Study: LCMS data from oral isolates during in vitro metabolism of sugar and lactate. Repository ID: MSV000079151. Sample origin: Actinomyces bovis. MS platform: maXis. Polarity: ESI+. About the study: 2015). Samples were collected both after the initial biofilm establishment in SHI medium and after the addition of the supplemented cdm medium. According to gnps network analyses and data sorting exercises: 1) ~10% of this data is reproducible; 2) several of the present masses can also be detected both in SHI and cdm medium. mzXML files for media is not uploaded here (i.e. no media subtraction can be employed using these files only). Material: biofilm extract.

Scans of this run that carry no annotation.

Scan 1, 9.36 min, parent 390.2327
149.0219[14] | 187.0168[14] | 226.9467[15] | 235.2024[13] | 245.9689[14] | 267.8924[14] | 312.9885[14] | 320.1589[15] | 326.8527[15] | 329.0764[17] | 349.0094[14] | 354.4287[13] | 360.0131[14] | 362.1738[18] | 371.0370[15] | 372.4184[13] | 379.0885[15] | 381.1838[15] | 387.7101[14] | 388.1551[19] | 388.2819[52] | 390.2277[100]

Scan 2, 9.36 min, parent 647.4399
133.0847[29] | 165.0936[15] | 166.0491[13] | 170.0713[15] | 175.0981[15] | 177.1130[37] | 233.1919[21] | 259.2081[19] | 277.2160[46] | 288.0932[15] | 295.1013[15] | 299.1498[14] | 300.1622[14] | 343.2222[15] | 365.2634[14] | 374.2065[14] | 508.4389[15] | 535.3069[34] | 603.4082[18] | 644.0115[74] | 645.0215[59] | 647.4379[100]

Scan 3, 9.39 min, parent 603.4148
133.0863[24] | 135.1157[12] | 147.0787[22] | 163.1130[12] | 175.1023[13] | 177.1061[18] | 233.1891[19] | 234.1933[14] | 265.1567[16] | 277.2142[18] | 278.0092[13] | 293.1422[15] | 337.1071[15] | 348.3998[12] | 354.2189[12] | 355.2085[12] | 451.2752[12] | 462.0051[16] | 491.2860[26] | 492.2928[12] | 572.3576[12] | 603.4086[100]

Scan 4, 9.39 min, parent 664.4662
133.0853[22] | 177.1167[21] | 216.0945[16] | 255.1230[16] | 279.1685[17] | 327.2018[18] | 343.2112[19] | 345.2383[17] | 354.9235[28] | 365.1360[18] | 421.1566[20] | 426.9474[18] | 428.1284[17] | 495.1318[19] | 503.0815[18] | 556.9833[20] | 562.9644[19] | 605.9317[18] | 622.0442[20] | 647.4183[35] | 660.9946[17] | 664.4606[100]

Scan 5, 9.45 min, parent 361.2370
121.0658[5] | 129.8995[5] | 178.9623[5] | 190.9428[6] | 207.0459[5] | 239.1040[5] | 247.1065[4] | 251.9352[5] | 271.0320[6] | 282.1693[7] | 285.2198[5] | 292.1346[4] | 294.9340[4] | 297.0706[6] | 297.2181[5] | 305.0333[6] | 317.0968[5] | 321.1391[5] | 329.7267[5] | 343.2262[5] | 359.2228[10] | 361.2342[100]

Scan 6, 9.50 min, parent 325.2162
95.0832[5] | 196.0506[6] | 197.0607[5] | 197.2283[7] | 213.0512[5] | 214.0284[8] | 215.1566[6] | 234.9220[6] | 248.9057[4] | 257.1523[8] | 283.1667[14] | 285.2827[6] | 286.2932[7] | 289.2067[7] | 292.9859[6] | 311.1186[7] | 316.9518[6] | 323.1612[7] | 323.1909[5] | 325.2127[100]

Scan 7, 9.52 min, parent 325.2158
97.0984[6] | 117.0938[6] | 123.0820[6] | 130.9975[7] | 158.9310[6] | 159.1193[6] | 180.8952[7] | 185.0246[6] | 197.9808[6] | 201.9969[6] | 225.1157[6] | 227.0695[6] | 243.1835[7] | 259.8752[8] | 266.2697[7] | 285.1425[6] | 285.2797[7] | 291.1151[6] | 300.9111[7] | 323.1955[12] | 323.2307[6] | 325.2158[100]

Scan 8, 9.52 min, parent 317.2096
101.9505[12] | 102.0933[11] | 103.0507[11] | 117.0680[13] | 129.0662[11] | 145.0716[13] | 156.0911[11] | 189.1650[11] | 191.0172[11] | 197.0969[15] | 218.0710[15] | 226.1621[12] | 230.8915[11] | 247.1566[14] | 253.2068[13] | 258.2799[11] | 275.0507[12] | 275.1761[13] | 299.2184[12] | 301.2060[17] | 315.1794[21] | 317.2084[100]

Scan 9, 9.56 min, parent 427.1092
105.0348[46] | 160.9910[11] | 178.9984[17] | 181.0022[10] | 197.0111[33] | 211.0773[9] | 258.9743[9] | 276.9683[11] | 303.0829[9] | 315.0517[9] | 319.0489[11] | 323.0785[16] | 339.1822[9] | 355.1072[11] | 384.2012[9] | 392.7760[10] | 399.1083[10] | 401.9243[11] | 405.1863[9] | 419.1944[10] | 424.2295[10] | 427.1063[100]

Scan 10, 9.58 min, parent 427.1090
105.0334[19] | 106.0358[9] | 120.0802[9] | 160.9899[21] | 177.9122[8] | 179.0000[8] | 197.0100[9] | 200.0076[9] | 201.0193[8] | 241.0559[9] | 243.2051[9] | 266.0357[8] | 277.0676[9] | 299.0324[8] | 305.0784[9] | 323.0821[8] | 343.0601[9] | 365.1337[19] | 368.1561[11] | 399.1022[14] | 417.7247[9] | 427.1031[100]

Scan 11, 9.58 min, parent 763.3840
146.9813[5] | 163.0731[2] | 184.0755[3] | 203.0464[3] | 221.0517[3] | 321.1416[17] | 322.1497[2] | 365.1343[7] | 366.1383[2] | 417.7138[2] | 421.2318[100] | 422.2344[20] | 423.2414[4] | 424.2459[3]

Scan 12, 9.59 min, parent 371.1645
99.0239[6] | 163.0730[11] | 164.0804[7] | 179.0040[6] | 190.9979[6] | 241.9065[6] | 264.2309[8] | 311.0587[6] | 328.2022[13] | 329.0153[6] | 329.9834[6] | 333.0018[6] | 334.2414[7] | 338.9955[6] | 346.2189[6] | 351.2177[6] | 355.3362[6] | 359.6824[6] | 363.9146[6] | 369.1490[9] | 369.2320[7] | 371.1621[100]

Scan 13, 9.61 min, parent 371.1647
149.1337[8] | 159.1419[10] | 164.0769[9] | 185.9516[8] | 216.9614[8] | 219.0389[8] | 223.1047[8] | 230.9519[9] | 242.9725[8] | 255.9567[9] | 270.0337[7] | 295.0829[9] | 296.9403[8] | 298.9809[8] | 300.2796[8] | 311.9579[10] | 346.2051[12] | 355.3250[8] | 358.0123[8] | 361.2127[8] | 369.2587[12] | 371.1599[100]

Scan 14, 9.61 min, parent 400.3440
116.9732[8] | 128.0642[7] | 144.1117[8] | 184.0740[10] | 199.0711[12] | 209.9455[7] | 212.9785[7] | 243.1152[6] | 266.0943[8] | 301.9442[7] | 325.9899[7] | 339.6810[8] | 341.2667[17] | 353.9532[7] | 357.1693[6] | 366.1161[8] | 367.9981[7] | 369.0274[7] | 369.2186[8] | 397.4164[7] | 398.2539[7] | 400.3398[100]

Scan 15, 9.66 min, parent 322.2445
105.0258[25] | 135.1250[20] | 147.1184[25] | 150.1340[27] | 153.1265[23] | 159.1142[23] | 161.1314[24] | 176.1487[27] | 201.0448[26] | 214.1650[29] | 258.0847[27] | 261.2097[23] | 263.1933[26] | 263.2385[23] | 276.2434[23] | 279.1021[27] | 289.7752[29] | 301.0974[23] | 302.2174[25] | 303.2300[26] | 320.2254[26] | 322.2435[100]

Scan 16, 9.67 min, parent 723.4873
105.0319[7] | 138.0510[8] | 163.0774[10] | 199.0322[8] | 336.1724[7] | 365.1423[20] | 367.1411[7] | 379.1468[8] | 381.1066[100] | 381.1931[7] | 382.1185[37] | 383.1104[10] | 383.3201[8] | 401.2102[9] | 434.0747[8] | 443.2405[7] | 600.2575[7] | 616.0607[9] | 629.0258[8] | 645.3222[7] | 655.3304[11] | 723.4835[23]

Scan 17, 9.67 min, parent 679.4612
105.0339[8] | 152.9985[8] | 163.0673[12] | 164.0829[10] | 199.0238[9] | 226.9528[8] | 259.2402[7] | 297.2009[7] | 319.1941[18] | 337.2028[13] | 338.2172[17] | 341.2093[11] | 355.1860[9] | 365.1342[48] | 366.1366[15] | 467.7162[10] | 590.9805[9] | 608.1334[7] | 641.2386[7] | 659.1213[7] | 677.3983[8] | 679.4595[100]

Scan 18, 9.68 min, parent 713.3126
163.0767[9] | 184.0757[5] | 212.1921[5] | 228.8909[5] | 244.1000[6] | 283.2068[5] | 365.1365[100] | 365.1974[5] | 366.1399[97] | 367.1399[78] | 368.1422[32] | 369.1456[6] | 369.8270[5] | 371.1598[31] | 372.1670[11] | 386.2014[5] | 415.2232[5] | 459.3270[5] | 493.7560[6] | 585.1895[5] | 619.1672[5] | 713.3083[7]

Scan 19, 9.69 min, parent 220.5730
95.0851[13] | 105.0334[65] | 134.9910[14] | 143.9782[12] | 147.9816[20] | 160.9903[100] | 163.0785[30] | 165.0704[16] | 165.9959[16] | 179.0040[34] | 181.0009[14] | 183.9965[13] | 185.1140[14] | 192.9945[15] | 195.9140[16] | 197.0098[23] | 198.0132[13] | 199.0070[15] | 200.0613[17] | 204.0245[14] | 209.0620[43] | 215.0236[19]

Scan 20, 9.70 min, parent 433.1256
105.0332[22] | 111.0407[10] | 190.9265[10] | 199.9909[9] | 210.9705[10] | 304.0783[9] | 310.1013[9] | 313.2740[9] | 318.9354[9] | 324.9380[9] | 326.1014[11] | 361.0237[13] | 365.1334[100] | 366.1362[17] | 367.2214[10] | 371.0643[10] | 379.1548[11] | 382.2068[9] | 391.1844[9] | 401.1666[9] | 414.2950[14] | 430.3100[9]

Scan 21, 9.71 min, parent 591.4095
107.0836[6] | 138.0886[8] | 191.1851[7] | 212.0038[5] | 292.9144[6] | 306.0529[7] | 306.2757[5] | 338.2047[5] | 343.2153[5] | 365.1339[18] | 399.0648[6] | 427.2030[5] | 452.8541[6] | 462.8914[7] | 470.2682[6] | 486.2362[8] | 497.3980[7] | 499.2417[8] | 545.3130[6] | 556.8572[7] | 588.9026[6] | 591.4059[100]

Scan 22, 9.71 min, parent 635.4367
157.9992[13] | 243.0968[20] | 291.2280[10] | 292.2261[9] | 336.1837[10] | 341.2119[11] | 342.2021[10] | 343.2238[13] | 365.1345[59] | 366.1373[23] | 421.1286[9] | 455.1567[12] | 460.3002[10] | 471.1317[9] | 523.8846[9] | 532.8049[10] | 547.0292[9] | 551.2733[10] | 556.8666[13] | 582.6553[14] | 601.1508[11] | 635.4324[100]

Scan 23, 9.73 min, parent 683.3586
163.0803[2] | 197.1277[2] | 233.9101[2] | 294.0735[2] | 308.8899[3] | 341.2080[100] | 342.2116[23] | 343.2201[4] | 345.8121[2] | 347.1494[3] | 365.1361[54] | 365.2003[4] | 366.1371[22] | 367.1405[7] | 369.1996[4] | 371.1563[2] | 389.9848[2] | 461.9497[2] | 539.2001[2] | 559.0713[2] | 660.4100[2] | 681.3838[3]

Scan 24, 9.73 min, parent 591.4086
130.9633[13] | 136.0590[13] | 147.0367[11] | 250.1758[9] | 315.0873[10] | 317.9446[11] | 321.9601[10] | 365.1319[17] | 369.1117[14] | 372.2767[11] | 390.0045[9] | 403.1622[11] | 428.2071[9] | 467.1701[9] | 505.1107[9] | 513.1668[10] | 532.8507[9] | 544.0170[9] | 557.3691[10] | 584.9200[12] | 589.3759[9] | 591.4068[100]

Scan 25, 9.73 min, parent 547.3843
160.9169[4] | 178.1089[5] | 179.9599[4] | 184.0737[12] | 192.0915[5] | 227.1359[6] | 228.9060[5] | 312.1936[4] | 337.1732[6] | 339.1642[8] | 341.2126[6] | 365.1445[10] | 377.1617[4] | 381.4680[7] | 393.1393[8] | 403.2302[5] | 436.8285[4] | 442.9770[3] | 519.0671[5] | 520.1831[6] | 544.8296[5] | 547.3801[100]

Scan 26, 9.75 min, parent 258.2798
107.9648[6] | 134.0331[8] | 138.9622[6] | 175.1518[7] | 179.9649[3] | 181.9970[10] | 182.1582[7] | 203.0875[7] | 207.0518[7] | 209.0871[7] | 212.9931[8] | 217.1462[6] | 218.9389[6] | 219.0184[5] | 237.9761[9] | 240.1825[6] | 255.0247[7] | 256.0619[5] | 256.2339[5] | 256.2625[6] | 256.3008[6] | 258.2780[100]

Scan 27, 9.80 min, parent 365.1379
107.0465[3] | 151.1114[3] | 159.0089[4] | 166.0980[4] | 180.9863[4] | 199.9515[4] | 231.0277[4] | 243.1068[4] | 244.1125[4] | 251.0737[3] | 279.8576[4] | 309.1558[3] | 315.8617[4] | 325.8859[3] | 327.1913[3] | 327.2300[26] | 344.1893[4] | 345.2202[4] | 347.1828[4] | 355.9594[3] | 363.1824[3] | 365.1345[100]

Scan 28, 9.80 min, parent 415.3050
123.0403[6] | 175.1149[8] | 208.9634[8] | 219.0862[6] | 238.0805[8] | 241.8881[6] | 241.9314[7] | 259.0805[6] | 261.1377[7] | 269.8834[7] | 303.9396[8] | 319.1985[7] | 321.2178[8] | 326.2165[7] | 330.3995[7] | 333.8560[6] | 341.2308[8] | 366.3029[6] | 369.1647[11] | 372.2614[7] | 381.7673[6] | 415.3009[100]

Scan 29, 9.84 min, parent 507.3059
267.1408[12] | 273.0905[14] | 294.1077[12] | 306.7042[13] | 328.1893[13] | 337.8753[15] | 350.1744[13] | 357.2372[19] | 363.1976[15] | 367.2368[15] | 367.2863[22] | 371.1725[14] | 390.8303[13] | 442.2066[16] | 446.1746[13] | 458.1506[12] | 476.2905[16] | 486.1483[14] | 496.3243[20] | 504.8379[12] | 505.3096[14] | 507.3057[100]

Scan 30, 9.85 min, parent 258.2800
97.0651[6] | 118.9186[8] | 136.9333[4] | 145.0857[12] | 151.0576[13] | 160.9952[10] | 174.9912[9] | 189.0392[8] | 189.8610[9] | 192.9088[6] | 203.1329[5] | 205.0406[6] | 211.1238[10] | 215.9368[9] | 230.1483[9] | 235.8747[8] | 240.2658[6] | 243.0006[8] | 245.1117[11] | 256.3006[14] | 258.2784[100]

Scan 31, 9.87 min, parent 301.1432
104.0573[12] | 125.0574[11] | 149.1265[13] | 157.0923[13] | 159.1133[11] | 169.0970[12] | 171.1138[13] | 173.0929[11] | 198.0228[11] | 205.1689[12] | 213.0860[11] | 240.2257[12] | 245.0784[12] | 246.1003[13] | 257.2257[11] | 258.2855[11] | 260.1223[11] | 273.1167[11] | 282.1951[17] | 285.2202[20] | 299.2013[11] | 301.1400[100]

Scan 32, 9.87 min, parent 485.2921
170.0845[11] | 177.1142[12] | 178.9944[12] | 184.1351[16] | 185.0761[10] | 301.1322[11] | 341.2934[20] | 342.3015[10] | 365.1487[17] | 366.6880[13] | 383.1539[25] | 386.1036[12] | 387.0154[11] | 401.1643[45] | 402.1439[13] | 419.1775[33] | 424.1882[27] | 442.1975[23] | 447.4997[13] | 465.0432[11] | 482.7917[13] | 485.2880[100]

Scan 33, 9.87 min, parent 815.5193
129.9836[20] | 135.0025[19] | 152.1308[23] | 157.0150[20] | 184.0726[100] | 211.1382[18] | 214.1186[20] | 231.9088[20] | 373.1566[20] | 457.1756[19] | 468.2159[19] | 499.1526[21] | 538.1008[21] | 581.1428[19] | 596.8788[21] | 632.4784[20] | 638.6011[20] | 685.9742[26] | 725.1263[19] | 731.8731[18] | 753.0597[21] | 813.6818[50]

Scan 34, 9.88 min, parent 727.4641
308.2842[13] | 356.2748[12] | 358.8753[11] | 374.3147[14] | 389.1560[10] | 425.9286[12] | 431.0328[10] | 467.2002[12] | 521.6184[18] | 570.9877[13] | 582.7608[11] | 589.5353[13] | 593.6401[10] | 622.0378[12] | 656.9113[10] | 660.1799[12] | 668.0062[13] | 669.9828[12] | 680.1227[11] | 680.2889[11] | 724.4138[11] | 727.4582[100]

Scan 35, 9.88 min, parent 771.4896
191.0282[12] | 270.9765[9] | 298.1591[8] | 345.2276[9] | 379.2788[9] | 382.9426[8] | 402.1758[9] | 405.1787[12] | 415.1097[15] | 415.2435[10] | 425.1691[8] | 445.2166[9] | 474.8192[9] | 479.2616[8] | 503.8947[8] | 632.2899[14] | 686.3809[7] | 696.8853[10] | 711.3762[9] | 732.2177[8] | 755.3552[9] | 771.4842[100]

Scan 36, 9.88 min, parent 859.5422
158.9637[8] | 226.9440[9] | 254.9993[8] | 324.2747[8] | 427.9930[10] | 467.2045[8] | 478.8042[8] | 575.0085[9] | 577.8132[9] | 585.3292[7] | 656.7327[7] | 664.7593[9] | 697.2847[13] | 715.0808[10] | 722.7970[7] | 750.6967[7] | 756.2635[8] | 772.2075[7] | 796.2612[9] | 800.7827[8] | 815.7822[8] | 859.5321[100]

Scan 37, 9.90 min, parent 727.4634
230.1150[6] | 260.1255[6] | 308.2955[10] | 367.1947[6] | 393.3089[7] | 401.0031[6] | 422.1254[6] | 426.3106[8] | 458.3081[6] | 515.7261[6] | 558.0081[9] | 567.8010[7] | 573.0343[6] | 589.5456[6] | 590.6954[6] | 598.3236[8] | 646.9869[8] | 663.1233[7] | 680.0240[6] | 692.3376[6] | 699.2672[6] | 727.4590[100]

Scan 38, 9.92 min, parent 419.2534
146.8893[10] | 177.1142[12] | 199.0969[9] | 201.1211[13] | 265.2704[12] | 298.9431[10] | 301.2151[12] | 304.0679[10] | 310.0627[10] | 313.2107[12] | 341.2069[10] | 357.8430[12] | 373.9335[12] | 376.1613[9] | 377.1771[12] | 378.3685[11] | 380.9162[13] | 397.1960[9] | 404.2098[10] | 416.2336[10] | 417.2473[11] | 419.2503[100]

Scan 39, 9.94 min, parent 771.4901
213.1005[2] | 221.1797[3] | 223.0185[2] | 223.1434[2] | 225.1576[3] | 235.1111[2] | 395.2137[2] | 408.2371[2] | 468.9526[3] | 469.3535[3] | 484.1888[3] | 487.2635[3] | 492.3021[2] | 516.9698[2] | 572.2724[3] | 610.9296[2] | 632.8956[3] | 664.5643[2] | 680.2681[3] | 702.8030[3] | 749.4322[2] | 771.4840[100]

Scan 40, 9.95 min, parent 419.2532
141.0274[8] | 149.0876[8] | 168.0892[8] | 171.0618[6] | 206.0021[7] | 284.1789[6] | 297.0639[7] | 307.0842[7] | 313.9402[6] | 329.8823[7] | 331.1704[6] | 347.8580[8] | 355.0625[6] | 361.2053[6] | 362.8752[8] | 377.6991[6] | 382.1212[7] | 385.7713[6] | 416.7484[8] | 417.2509[9] | 417.7495[6] | 419.2511[100]

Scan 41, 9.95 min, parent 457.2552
107.9710[9] | 133.0946[9] | 136.0776[7] | 139.1382[7] | 150.0908[8] | 177.1301[8] | 178.1203[14] | 192.1349[14] | 222.1753[7] | 236.1613[19] | 264.1469[8] | 265.2639[9] | 285.1366[19] | 286.1462[8] | 350.8599[8] | 358.9168[8] | 367.9350[7] | 376.9143[9] | 394.6758[8] | 414.2788[7] | 422.9683[8] | 457.2518[100]

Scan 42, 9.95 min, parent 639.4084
126.0610[4] | 162.9022[4] | 216.0830[4] | 244.8967[4] | 284.9746[4] | 287.7733[4] | 315.2286[4] | 319.1494[4] | 331.1960[4] | 332.9874[4] | 335.1299[4] | 337.1126[4] | 338.1131[4] | 338.2188[4] | 353.1937[5] | 377.1964[4] | 435.0915[4] | 435.7892[4] | 553.2919[4] | 636.0437[4] | 636.6913[5] | 639.4065[100]

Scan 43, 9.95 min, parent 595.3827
145.0978[10] | 158.9712[9] | 250.1789[9] | 258.2928[10] | 273.1825[13] | 288.8784[8] | 301.1357[16] | 309.0193[11] | 314.2470[8] | 323.1647[9] | 325.2179[9] | 326.2272[10] | 327.1697[11] | 393.9328[9] | 457.3458[11] | 533.9354[8] | 535.0903[9] | 572.0249[14] | 574.0878[9] | 593.3626[10] | 593.4268[9] | 595.3799[100]

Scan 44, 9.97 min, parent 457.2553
95.0347[11] | 108.0434[12] | 136.0742[10] | 146.9954[10] | 162.9479[12] | 164.1019[12] | 192.1361[13] | 221.1721[22] | 236.1630[18] | 245.0648[13] | 285.1346[49] | 286.1449[11] | 287.1288[13] | 340.0553[13] | 355.0250[10] | 377.3278[11] | 384.0767[12] | 394.0908[11] | 420.2915[11] | 424.1970[11] | 437.2986[12] | 457.2530[100]

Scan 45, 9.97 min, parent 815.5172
124.9995[5] | 166.0595[4] | 184.0726[24] | 226.9619[4] | 235.1106[5] | 288.0401[4] | 298.9362[4] | 314.2258[4] | 341.1205[4] | 361.2241[4] | 501.7793[4] | 511.3064[4] | 558.8265[5] | 587.0927[4] | 669.0970[5] | 722.9841[6] | 723.9048[4] | 741.1140[5] | 767.6956[4] | 771.9087[4] | 813.6863[10] | 815.5117[100]

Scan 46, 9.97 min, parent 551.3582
103.0002[12] | 111.0407[11] | 147.0485[12] | 184.0783[14] | 192.0418[12] | 210.2282[11] | 250.2198[11] | 258.2767[11] | 301.1356[12] | 323.1968[10] | 331.8915[13] | 379.9845[12] | 394.1856[12] | 466.2327[11] | 489.0222[11] | 509.5079[12] | 530.2444[12] | 539.9257[11] | 540.8510[10] | 548.3284[12] | 548.8458[11] | 551.3520[100]

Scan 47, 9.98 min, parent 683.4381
112.0476[1] | 132.9821[2] | 149.0998[1] | 209.1217[1] | 259.1128[1] | 343.2263[1] | 347.1717[1] | 357.9183[1] | 380.1630[2] | 394.3279[1] | 398.9216[2] | 402.8905[2] | 408.0602[2] | 414.2748[1] | 475.5220[2] | 503.1400[2] | 593.0535[1] | 597.3163[3] | 603.8031[1] | 647.0782[2] | 680.2941[1] | 683.4322[100]

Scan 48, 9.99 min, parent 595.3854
121.0265[5] | 232.9282[5] | 243.1184[7] | 246.1003[4] | 259.1219[4] | 261.0959[4] | 273.1365[4] | 323.1969[4] | 327.2301[7] | 410.8429[4] | 418.9015[4] | 419.0481[4] | 436.9450[4] | 467.7983[4] | 488.3888[4] | 546.2380[4] | 556.9323[4] | 560.0458[4] | 575.3999[6] | 576.3191[4] | 578.7656[4] | 595.3802[100]

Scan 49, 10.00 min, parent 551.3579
113.0674[7] | 171.0644[8] | 171.1138[7] | 173.0850[7] | 202.0168[9] | 214.9873[7] | 215.0924[7] | 221.0228[9] | 263.2032[8] | 288.8784[7] | 303.1352[8] | 327.2220[19] | 341.3044[7] | 360.9406[8] | 374.9541[8] | 382.9465[7] | 400.3260[7] | 414.8016[7] | 445.8551[8] | 480.2555[7] | 502.1540[8] | 551.3539[100]

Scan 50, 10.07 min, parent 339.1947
155.0858[12] | 210.9677[13] | 217.0261[11] | 224.0899[11] | 225.1159[13] | 226.2131[9] | 227.0700[11] | 230.9642[13] | 247.1850[11] | 260.8966[10] | 263.9464[12] | 265.2543[9] | 276.9719[12] | 284.0616[12] | 297.9806[12] | 299.1704[13] | 299.1928[9] | 316.9448[10] | 321.2072[11] | 321.2357[11] | 337.1660[14] | 339.1917[100]

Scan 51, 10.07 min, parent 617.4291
124.0823[33] | 147.0786[36] | 177.1107[39] | 291.2375[34] | 294.8796[37] | 309.9507[32] | 317.1928[32] | 327.2250[81] | 331.9488[47] | 334.9551[36] | 348.1031[32] | 373.9736[36] | 395.9579[44] | 410.8349[34] | 455.9850[40] | 475.9920[48] | 477.9852[100] | 540.0034[63] | 551.3667[36] | 557.1540[32] | 558.1730[45] | 617.4216[59]

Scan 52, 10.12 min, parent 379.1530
184.0722[14] | 190.1601[11] | 209.0901[13] | 233.8922[12] | 238.0775[11] | 275.0905[11] | 288.9563[11] | 289.1559[11] | 297.8913[12] | 311.1537[13] | 319.1621[16] | 321.2500[12] | 323.2077[13] | 327.7677[14] | 329.0444[12] | 331.2104[14] | 335.2685[15] | 339.1922[16] | 344.1931[11] | 349.2812[15] | 377.2662[16] | 379.1502[100]

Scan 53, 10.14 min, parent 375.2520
132.0817[16] | 170.9603[10] | 184.0703[21] | 199.1109[9] | 202.9287[10] | 205.9935[11] | 213.1644[10] | 234.8823[10] | 245.2362[11] | 253.1023[9] | 281.1241[10] | 287.1895[11] | 292.9279[8] | 307.9532[8] | 311.1747[9] | 313.9155[10] | 320.9467[10] | 334.7292[14] | 347.8988[8] | 353.1921[11] | 373.3719[10] | 375.2491[100]

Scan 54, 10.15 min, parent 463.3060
111.0387[2] | 127.0393[2] | 133.0305[2] | 142.0655[2] | 199.0916[2] | 217.1521[2] | 287.6957[2] | 298.1626[2] | 300.1005[2] | 302.0515[2] | 313.2142[2] | 327.2345[2] | 337.1632[2] | 375.0119[2] | 375.2239[2] | 377.1953[5] | 378.1935[3] | 421.8067[2] | 451.8042[2] | 458.1506[2] | 458.7258[2] | 463.3027[100]

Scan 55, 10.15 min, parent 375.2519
120.0236[7] | 162.9403[7] | 172.8808[7] | 174.0762[9] | 184.0784[6] | 213.0511[6] | 221.1560[7] | 272.9129[6] | 285.9464[8] | 303.1143[6] | 307.1574[6] | 326.9609[6] | 332.9329[7] | 333.1472[6] | 335.1846[6] | 337.6521[11] | 341.9076[7] | 352.1509[6] | 363.2582[7] | 373.1838[7] | 373.2300[6] | 375.2495[100]

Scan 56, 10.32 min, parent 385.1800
156.9951[10] | 208.9951[9] | 264.0435[10] | 278.0959[9] | 306.1295[10] | 311.0028[9] | 322.2317[10] | 324.1924[9] | 324.3358[10] | 325.2029[10] | 327.2249[45] | 328.2348[14] | 343.2226[9] | 344.2411[10] | 355.2165[8] | 361.2253[11] | 365.7700[9] | 368.3055[9] | 368.7258[8] | 377.2237[9] | 381.2000[9] | 385.1770[100]

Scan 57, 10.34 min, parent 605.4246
122.0709[11] | 151.1335[13] | 205.1575[12] | 259.0739[12] | 272.9754[11] | 280.9240[10] | 300.7180[11] | 301.2152[10] | 305.1379[10] | 318.9925[10] | 322.1888[10] | 325.2145[11] | 327.2227[22] | 379.3565[10] | 470.0956[12] | 489.3702[10] | 499.1083[11] | 524.3859[12] | 561.2806[13] | 579.8532[12] | 603.1140[10] | 605.4219[100]

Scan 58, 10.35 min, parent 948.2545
135.0026[9] | 153.8170[8] | 226.9501[11] | 323.1934[7] | 325.2065[15] | 327.2292[100] | 328.2324[31] | 331.2285[8] | 408.9090[8] | 411.9248[7] | 644.0128[20] | 645.1257[8] | 696.8226[9] | 798.4700[9] | 803.2065[8] | 804.7245[8] | 830.7319[8] | 847.4037[8] | 848.9745[8] | 852.1087[8] | 857.0015[7] | 946.0034[8]

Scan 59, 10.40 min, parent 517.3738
188.0145[10] | 213.9788[11] | 219.1272[9] | 242.1265[10] | 244.1809[16] | 256.9607[8] | 264.2633[8] | 280.9874[9] | 296.9850[11] | 297.1737[9] | 313.2389[10] | 385.1758[9] | 416.2499[9] | 429.1961[10] | 431.8802[9] | 438.1555[10] | 443.2409[9] | 456.2527[8] | 458.1805[13] | 480.3297[16] | 515.2427[11] | 517.3669[100]

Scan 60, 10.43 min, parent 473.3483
133.0969[8] | 136.0590[7] | 173.0793[11] | 189.0474[11] | 235.1325[6] | 238.9903[7] | 313.2177[8] | 328.2144[8] | 341.2087[6] | 343.2226[6] | 389.1364[9] | 402.9824[9] | 414.8502[6] | 428.4130[10] | 435.2617[7] | 436.1881[7] | 438.2813[10] | 451.1995[8] | 454.2781[7] | 463.7051[7] | 470.7903[10] | 473.3425[100]

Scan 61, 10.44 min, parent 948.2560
104.1121[4] | 324.1959[5] | 324.2568[4] | 325.2305[11] | 326.3063[4] | 327.1789[5] | 327.2274[100] | 328.2318[30] | 329.2391[8] | 332.2324[4] | 347.8803[4] | 470.1817[4] | 544.7599[4] | 555.7633[3] | 562.7666[4] | 567.1611[4] | 603.1284[4] | 644.0110[14] | 654.3073[5] | 819.7946[5] | 854.7712[4] | 944.8220[4]

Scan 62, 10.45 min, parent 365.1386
93.0717[12] | 121.0965[15] | 161.1315[13] | 171.0721[16] | 195.0959[12] | 197.1220[14] | 219.9471[14] | 243.0408[15] | 251.0011[14] | 258.9456[14] | 300.1659[12] | 305.1725[13] | 323.1968[12] | 323.2683[13] | 324.3292[12] | 327.2281[100] | 330.9386[12] | 332.2215[16] | 334.2341[15] | 335.2136[12] | 355.1900[15] | 359.2486[12]

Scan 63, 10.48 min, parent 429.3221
143.8754[11] | 186.9218[13] | 224.9457[12] | 238.8673[10] | 255.8454[13] | 269.2234[14] | 294.9718[12] | 311.2928[65] | 312.2980[20] | 341.3080[11] | 342.1910[11] | 345.1943[10] | 347.8914[11] | 363.1180[11] | 389.1928[18] | 391.9012[15] | 402.0282[11] | 407.2083[11] | 408.2170[15] | 422.4937[11] | 427.3057[11] | 429.3172[100]
